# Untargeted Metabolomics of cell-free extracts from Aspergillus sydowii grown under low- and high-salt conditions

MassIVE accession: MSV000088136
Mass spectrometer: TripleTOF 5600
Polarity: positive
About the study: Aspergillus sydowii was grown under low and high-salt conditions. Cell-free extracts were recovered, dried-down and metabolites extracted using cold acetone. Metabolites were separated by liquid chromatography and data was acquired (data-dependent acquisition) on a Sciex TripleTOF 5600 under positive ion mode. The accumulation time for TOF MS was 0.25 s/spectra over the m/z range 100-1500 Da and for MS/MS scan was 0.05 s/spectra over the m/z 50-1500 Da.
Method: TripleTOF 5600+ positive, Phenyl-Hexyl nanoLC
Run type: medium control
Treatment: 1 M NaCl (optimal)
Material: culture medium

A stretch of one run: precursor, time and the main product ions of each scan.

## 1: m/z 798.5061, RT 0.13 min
strong (>30%): 203.053 254.824 256.820 365.103 412.733 430.689 450.737 470.689 472.681 496.672 524.631 527.158 528.642 530.632 564.640 584.592 607.122 644.686

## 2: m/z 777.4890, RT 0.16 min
strong (>30%): 203.046 365.090 527.138
medium (5-30%): 80.944 198.854 254.816 256.811 305.077 425.846 427.793 541.723 542.573 545.681 567.763 587.699 704.491 720.432 754.505

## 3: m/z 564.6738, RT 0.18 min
strong (>30%): 296.803 354.756 408.711 412.713 470.668
medium (5-30%): 80.946 254.815 318.779 320.775 328.807 330.806 348.746 378.737 380.749 398.914 406.714 410.690 438.701

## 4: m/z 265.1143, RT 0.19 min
strong (>30%): 158.996 173.011 177.063
medium (5-30%): 80.949 84.960 122.071 144.980 177.006 205.000 206.894 219.017
weak (<5%): 196.864

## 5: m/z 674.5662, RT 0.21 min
strong (>30%): 80.949 203.051 254.823 256.821 258.819 312.762 314.775 316.781 365.106 372.735 374.754 382.746 432.693 440.709 442.714 464.676 518.886 522.628

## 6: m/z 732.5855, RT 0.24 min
strong (>30%): 80.948 203.051 254.821 256.819 365.105 372.736 374.743 430.689 432.698 438.720 440.714 488.652 490.651 498.674 522.625
medium (5-30%): 316.795 380.745 442.715

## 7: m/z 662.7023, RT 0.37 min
strong (>30%): 80.946 196.857 203.046 254.814 256.811 308.752 310.747 312.746 365.094 366.708 368.710 370.711 372.723 414.718 426.671 428.670 430.670 527.149

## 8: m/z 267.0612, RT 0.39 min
strong (>30%): 80.946 132.884 162.977 198.855 208.883 220.933 221.018
medium (5-30%): 82.942 90.973 111.038 132.968 138.900 175.006 179.098 180.987 206.886 220.874 249.109

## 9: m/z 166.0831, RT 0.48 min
strong (>30%): 120.081 166.086
medium (5-30%): 121.065
weak (<5%): 137.055 149.060

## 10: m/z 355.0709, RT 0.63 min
strong (>30%): 266.998 355.069
medium (5-30%): 164.930
weak (<5%): 73.048 80.949 175.057 179.027 200.880 239.034 239.159 250.801 268.979 281.050 285.008 296.809

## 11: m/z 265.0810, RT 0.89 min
strong (>30%): 173.012 177.063 265.079
medium (5-30%): 144.980 149.031 158.996 205.000 207.073 219.017
weak (<5%): 177.005

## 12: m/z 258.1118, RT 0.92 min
strong (>30%): 104.107 211.916
medium (5-30%): 129.100 145.122 147.114 155.080 157.101 170.044 184.077 191.040 199.990 212.114 223.066 235.064 240.038 240.137 241.082 241.123

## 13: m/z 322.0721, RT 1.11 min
strong (>30%): 158.971 188.012 188.982 230.009 234.016
medium (5-30%): 157.100 160.979 173.962 175.115 175.980 189.994 190.038 192.010 218.996 229.987 233.983 262.157 305.164

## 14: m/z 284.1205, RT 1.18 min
strong (>30%): 152.056
medium (5-30%): 155.081

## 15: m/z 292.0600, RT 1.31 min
strong (>30%): 158.975 188.014 188.983 234.019
medium (5-30%): 158.007 160.990 175.976 190.028 192.010 204.008 204.055 218.994 245.878 245.914 245.974 246.096 250.877 256.079

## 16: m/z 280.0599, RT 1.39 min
strong (>30%): 149.023 150.027 188.011 188.984 234.017
medium (5-30%): 158.972 160.953 160.987 175.975 189.993 190.030 192.009 197.958 206.088 218.997 234.075 239.033 262.129

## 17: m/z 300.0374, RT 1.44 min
strong (>30%): 254.034 255.006 284.049 300.041
medium (5-30%): 125.070 153.069 211.017 211.915 227.010 228.020 241.995 254.001 259.001 282.050
weak (<5%): 273.020

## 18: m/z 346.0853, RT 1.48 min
strong (>30%): 152.056 227.012 254.037 255.005 300.041
medium (5-30%): 120.083 132.102 153.066 166.086 171.150 241.997 256.052 258.017 284.998 300.074 309.937 318.082 331.034

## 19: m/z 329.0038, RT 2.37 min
strong (>30%): 98.986 155.081 167.031 173.091 226.154 254.148 271.264 283.054 311.128
medium (5-30%): 127.088 174.991 175.115 176.991 224.984 240.923 241.047 293.121 311.146

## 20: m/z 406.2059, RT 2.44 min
strong (>30%): 70.068 187.107 197.109 281.062 307.972 324.014 357.179
medium (5-30%): 155.076 217.084 221.089 303.974 308.010 318.109 357.167 359.996 362.063 384.186 402.207

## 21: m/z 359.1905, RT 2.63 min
strong (>30%): 189.087 271.263
medium (5-30%): 129.102 143.118 203.103 229.215 301.045 301.135 323.025 341.023 359.193
weak (<5%): 171.115

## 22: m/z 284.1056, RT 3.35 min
strong (>30%): 152.056 165.903
medium (5-30%): 150.920 155.082 158.975 183.907 188.012 195.907 195.947 196.956 210.935 237.925 237.955 238.072 238.959 239.972 253.991 266.125

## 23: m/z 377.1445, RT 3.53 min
strong (>30%): 189.087 223.055
medium (5-30%): 155.075 167.088 195.075 201.124 219.131 223.099 241.064 242.952 245.095 270.987 289.002 294.999 330.955 331.114 359.197 361.064

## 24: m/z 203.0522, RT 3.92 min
strong (>30%): 157.034 203.052
medium (5-30%): 86.994 115.111 129.003 129.070 132.102 157.099 157.128 175.044
weak (<5%): 156.963 161.092 183.049

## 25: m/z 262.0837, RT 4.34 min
strong (>30%): 158.003 158.973 204.008
medium (5-30%): 130.978 145.964 157.965 159.982 160.020 173.013 174.013 188.985 204.034 216.012 216.043 216.083 218.015 233.195 244.136

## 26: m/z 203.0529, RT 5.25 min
strong (>30%): 129.003 157.034
medium (5-30%): 86.995 129.070 144.958 147.016 156.968 175.045
weak (<5%): 115.075 147.083 183.051 184.988

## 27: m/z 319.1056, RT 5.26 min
strong (>30%): 173.012
medium (5-30%): 142.997 157.051 207.068 213.070 221.085 223.071 230.993 231.043 231.077 254.868 259.233 259.248 261.073 273.017 273.089 301.118 301.141

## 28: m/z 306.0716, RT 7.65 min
strong (>30%): 188.986 218.026 219.170 247.881 248.034
medium (5-30%): 171.988 172.020 188.014 190.127 190.139 197.092 203.003 232.023 233.025 260.241 261.002 261.094 265.008

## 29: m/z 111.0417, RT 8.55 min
strong (>30%): 69.073 111.043
medium (5-30%): 55.057 93.071
weak (<5%): 83.051

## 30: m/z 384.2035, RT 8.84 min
strong (>30%): 252.074 320.177
medium (5-30%): 101.072 171.073 244.163 249.875 270.135 301.184 320.681 366.174 375.187
weak (<5%): 86.061 129.063 173.092 320.040 339.163 366.203

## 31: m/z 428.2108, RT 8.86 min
strong (>30%): 187.072 278.155 329.192 330.197 428.213
medium (5-30%): 141.063 159.079 188.070 226.119 260.129 325.147 335.670 353.151 382.074 392.116 410.154 410.206 419.196

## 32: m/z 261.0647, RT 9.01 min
strong (>30%): 173.011 197.092
medium (5-30%): 84.961 98.984 132.103 145.049 157.032 215.073 215.128 219.892 243.045 243.165 243.206
weak (<5%): 120.083 215.091 215.122

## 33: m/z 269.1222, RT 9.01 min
strong (>30%): 171.112 223.063
medium (5-30%): 70.064 136.062 137.062 137.074 167.105 180.950 181.049 199.063 205.095 207.031 223.164 225.042 227.096 251.160 251.191 252.970

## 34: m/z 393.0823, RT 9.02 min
strong (>30%): 393.084
medium (5-30%): 155.072 156.083 173.059 244.124 284.120 290.176 305.113 309.181 329.185 329.793 339.189 347.095 347.834 357.192 357.207 358.143 375.203

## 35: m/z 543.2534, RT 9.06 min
strong (>30%): 297.155 373.161 373.177 386.210 397.162 404.210 479.228
medium (5-30%): 199.106 245.112 284.117 302.133 351.170 369.185 396.211 397.183 430.179 430.201 479.738

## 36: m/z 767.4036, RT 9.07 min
strong (>30%): 469.282 526.307 639.296 639.345
medium (5-30%): 524.238 621.323
weak (<5%): 80.952

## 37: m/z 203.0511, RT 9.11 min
strong (>30%): 157.035 203.052
medium (5-30%): 115.111 129.005 129.071 133.104 145.124 147.100 157.065 157.114 167.071 175.040 175.056 185.136
weak (<5%): 131.078 161.104 161.952 161.969

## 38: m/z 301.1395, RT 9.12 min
strong (>30%): 301.139
medium (5-30%): 213.030 255.062 255.080 273.071 283.031 285.044
weak (<5%): 203.040 209.055 213.047 254.989

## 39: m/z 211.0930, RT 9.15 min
strong (>30%): 141.030 164.981 169.060 174.880 182.069
medium (5-30%): 80.952 98.975 105.034 136.932 153.127 155.087 163.033 164.933 165.141 169.100 183.049 192.931 193.043

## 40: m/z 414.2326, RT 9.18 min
strong (>30%): 187.107 244.128 414.234
medium (5-30%): 127.083 129.101 155.083 173.091 187.071 227.070 230.108 265.949 301.140 320.185 321.999 329.194 350.172 396.217 400.231

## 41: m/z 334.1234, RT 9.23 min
strong (>30%): 334.125
medium (5-30%): 171.073 249.149 261.084 270.095 299.108 317.109 317.122 329.195
weak (<5%): 159.093 232.085 243.040 246.079 255.086 272.166 288.036 319.123 325.115

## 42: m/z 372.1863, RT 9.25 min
strong (>30%): 267.999 356.070
medium (5-30%): 73.048 266.998

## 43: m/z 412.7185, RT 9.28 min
strong (>30%): 348.689
medium (5-30%): 129.104 143.080 171.076 301.189 320.174 349.189 349.831 358.208 396.181
weak (<5%): 101.071 226.143 304.797 311.178

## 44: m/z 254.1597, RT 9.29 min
strong (>30%): 85.032 86.105 161.992 163.059 183.907 236.129
medium (5-30%): 98.980 127.038 145.042 145.050 158.007 194.972 195.916 196.010 198.130 213.025 225.121 236.106

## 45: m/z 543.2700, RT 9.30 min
strong (>30%): 404.213 479.234 543.270
medium (5-30%): 145.098 226.118 242.118 291.161 297.144 297.159 386.204 404.191 425.217 470.229 479.728 479.753 483.229 497.158 498.218

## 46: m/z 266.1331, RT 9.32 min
strong (>30%): 131.986 159.981 177.991
medium (5-30%): 86.061 116.963 129.103 131.952 149.959 158.974 162.983 174.019 215.107 219.884 219.995 224.985 232.145 248.106 248.135

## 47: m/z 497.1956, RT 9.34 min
strong (>30%): 368.106 394.150 433.177 433.208 442.806 475.197 494.154 497.190
medium (5-30%): 173.052 215.120 242.115 351.068 426.108 429.259 455.246 479.194 493.158 494.163

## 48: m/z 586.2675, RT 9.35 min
strong (>30%): 404.215 522.234 522.744
medium (5-30%): 70.068 128.074 129.104 198.126 230.156 242.112 339.170 386.197 400.190 454.201 473.716 514.222 550.757 568.248 577.253

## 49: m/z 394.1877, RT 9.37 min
strong (>30%): 127.082 155.079 171.073 177.089 198.087 226.157 228.111 242.116 244.137 245.123 259.999 280.145 320.183 341.183 356.195 358.179 376.169 386.166

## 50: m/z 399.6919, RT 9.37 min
strong (>30%): 173.094 278.152 329.192
medium (5-30%): 70.067 127.086 155.080 169.061 175.118 269.141 271.038 272.163 284.123 295.096 295.157 306.666 312.046 330.196 399.698

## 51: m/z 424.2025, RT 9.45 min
strong (>30%): 136.078 153.060 220.987 249.159 256.004 277.123 277.147 311.117 339.140 382.211
medium (5-30%): 70.070 84.079 129.101 189.081 197.960 249.121 406.190 415.704

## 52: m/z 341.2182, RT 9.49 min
strong (>30%): 171.113
medium (5-30%): 253.018 261.131 270.043 295.048 323.137

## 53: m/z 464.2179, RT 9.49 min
strong (>30%): 226.118 242.116 285.148 285.164 301.152 329.143 359.160 386.158 396.180 396.197 429.205 431.105 439.211 454.190 455.133 457.197 458.206 464.220

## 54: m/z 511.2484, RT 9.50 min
strong (>30%): 511.246
medium (5-30%): 127.087 155.080 187.106 268.134 325.143 357.178 454.233 493.186
weak (<5%): 171.071 244.127 250.113 276.127 325.166 341.058 422.223 484.228 493.240

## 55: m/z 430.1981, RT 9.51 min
strong (>30%): 189.087
medium (5-30%): 86.097 127.085 155.081 203.104 240.164 242.154 244.134 268.172 286.140 325.191 338.062 342.010 342.029 394.131 394.169 412.207 412.223

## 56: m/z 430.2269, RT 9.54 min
strong (>30%): 189.087 430.228
medium (5-30%): 86.097 155.079 171.078 217.115 240.170 244.132 268.167 297.182 325.187 338.066 342.008 342.028 355.202 394.135 412.152 412.230

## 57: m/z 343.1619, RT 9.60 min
strong (>30%): 155.081 173.092 268.164
medium (5-30%): 127.084 143.118 171.111 189.123 226.080 228.133 230.117 240.166 254.149 255.068 281.063 286.175 297.116 297.180 325.191

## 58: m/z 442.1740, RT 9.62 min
strong (>30%): 155.079 173.057 244.130 301.151 339.215 414.192 414.209 424.184
medium (5-30%): 242.124 268.128 272.158 298.086 329.191 342.172 355.179 358.140 401.219 414.145

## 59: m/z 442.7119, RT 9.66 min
strong (>30%): 414.194 414.219
medium (5-30%): 129.066 143.082 147.073 171.078 200.105 221.092 228.098 244.125 244.138 245.112 245.126 301.159 320.680 396.181 397.220 398.192

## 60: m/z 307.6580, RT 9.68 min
strong (>30%): 70.067 120.081 129.103 155.082 175.118 251.166 279.141
medium (5-30%): 113.077 127.087 224.101 227.135 240.147 242.107 244.137 272.165 284.136 290.091 290.135

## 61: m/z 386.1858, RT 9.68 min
strong (>30%): 173.128 183.118 185.962 209.927 245.926 246.099 252.146 269.128 273.195 277.143 281.033 282.045 282.059 284.040 311.951 324.153 325.153 350.677

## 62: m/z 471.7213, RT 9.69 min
strong (>30%): 147.076 189.091 244.133 302.138 354.162 363.171 398.683 427.188 430.204
medium (5-30%): 101.069 173.058 244.121 363.156 372.160 384.683 428.188 458.183 458.213

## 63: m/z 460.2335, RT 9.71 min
strong (>30%): 157.101 189.082 284.047 310.067 338.060 386.079 414.146 442.208
medium (5-30%): 72.086 127.085 155.082 189.089 211.148 215.970 341.213 344.132 377.984 442.813

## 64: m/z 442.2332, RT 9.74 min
strong (>30%): 399.234 442.234
medium (5-30%): 70.067 147.074 171.077 172.106 173.049 189.093 228.127 301.198 320.174 320.687 333.679 339.166 369.199 372.228 396.189 424.189

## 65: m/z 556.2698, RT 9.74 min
strong (>30%): 556.275
medium (5-30%): 136.063 187.108 244.126 313.151 352.164 370.172 428.209 449.207 485.230
weak (<5%): 226.113 242.115 255.108 295.134 392.171 428.248 538.244 538.270

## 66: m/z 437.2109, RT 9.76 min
strong (>30%): 217.118 279.140 405.464 437.215
medium (5-30%): 70.067 86.060 129.104 143.077 155.087 159.083 171.076 189.098 201.125 257.131 315.168 405.218 407.672 419.146

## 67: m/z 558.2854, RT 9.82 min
strong (>30%): 242.112 355.192 430.231 483.261
medium (5-30%): 171.079 185.122 188.100 299.137 301.156 327.202 342.178 370.170 438.235 455.266 474.190 510.262 540.283 543.238

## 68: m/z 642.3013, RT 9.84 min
strong (>30%): 357.177
medium (5-30%): 187.107 244.131 414.198 456.207 472.260 624.318
weak (<5%): 426.186

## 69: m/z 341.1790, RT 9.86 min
strong (>30%): 171.076 171.113
medium (5-30%): 131.078 143.082 143.117 228.096 313.179 323.121 341.180
weak (<5%): 126.088 284.157

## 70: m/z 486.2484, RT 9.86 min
strong (>30%): 129.103 159.075 187.074 242.120 285.173 370.212 445.239
medium (5-30%): 130.108 187.096 223.135 242.134 244.128 371.148 445.263 446.239 450.199 468.234 477.219

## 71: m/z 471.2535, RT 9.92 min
strong (>30%): 315.164 372.188 471.258
medium (5-30%): 155.084 169.097 187.106 189.087 244.130 254.152 285.146 297.193 325.189 343.184 343.203 364.203 382.210 453.196 453.263

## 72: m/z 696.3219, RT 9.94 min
strong (>30%): 696.326
medium (5-30%): 372.190 542.257 550.248 639.301
weak (<5%): 155.083 226.116 250.120 268.129 325.151 355.167 422.205 533.230 550.276 607.282 607.308 639.344 678.326

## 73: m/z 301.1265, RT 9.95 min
strong (>30%): 301.124
medium (5-30%): 155.078 203.110 285.053
weak (<5%): 190.123 283.087 285.044

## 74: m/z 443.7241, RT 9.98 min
strong (>30%): 380.174
medium (5-30%): 86.061 171.073 300.116 329.201 358.669 360.186
weak (<5%): 143.083 371.163
